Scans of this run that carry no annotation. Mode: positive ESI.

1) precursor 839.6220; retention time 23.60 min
839.622 100
226.952 14
90.977 13
362.927 9
430.914 8
158.965 4
294.940 2

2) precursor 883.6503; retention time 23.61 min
883.649 100
90.976 2

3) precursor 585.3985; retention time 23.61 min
585.398 100
226.951 3
265.963 2
90.977 2
242.926 1

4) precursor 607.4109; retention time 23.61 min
607.411 100
265.963 16
226.952 9
90.977 5
129.988 4
85.998 2
266.967 1
605.424 1
362.926 1
401.937 1

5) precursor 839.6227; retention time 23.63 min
839.621 100
226.952 14
90.977 11
362.926 10
430.915 7
158.964 3
294.939 3

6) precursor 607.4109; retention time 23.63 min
607.410 100
265.963 14
226.952 8
90.977 4
129.988 4
85.998 1
401.939 1
158.964 1
605.422 1
266.965 1

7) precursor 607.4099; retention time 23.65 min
607.410 100
265.963 16
226.952 8
90.977 4
129.988 3
401.938 2
158.964 1
85.998 1
266.967 1
362.925 1

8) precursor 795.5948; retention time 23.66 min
795.595 100
90.977 3
265.962 3
226.953 3

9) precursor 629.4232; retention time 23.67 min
629.424 100
227.201 2
309.279 1
226.952 1

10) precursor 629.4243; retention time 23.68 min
629.424 100
227.201 2
226.953 1

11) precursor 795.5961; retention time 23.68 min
795.595 100
226.952 2
265.963 2
90.976 2
129.988 2

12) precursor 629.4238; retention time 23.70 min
629.424 100
227.201 2
309.279 1

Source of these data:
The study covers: Alphaproteobacteria, Gammaproteobacteria, Epsilonproteobacteria, Rubrobacteridae
Instrument: maXis
Study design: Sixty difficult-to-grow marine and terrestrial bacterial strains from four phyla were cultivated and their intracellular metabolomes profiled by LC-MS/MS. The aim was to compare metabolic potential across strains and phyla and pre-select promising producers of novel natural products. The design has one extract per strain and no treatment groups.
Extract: acetone extract of biomass
Material: bacterial cells
Method: C18 reversed phase, positive ESI, maXis QToF
Data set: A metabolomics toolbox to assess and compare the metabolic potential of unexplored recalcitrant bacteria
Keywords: recalcitrant bacteria, marine bacteria, soil bacteria, novel bacteria species
MassIVE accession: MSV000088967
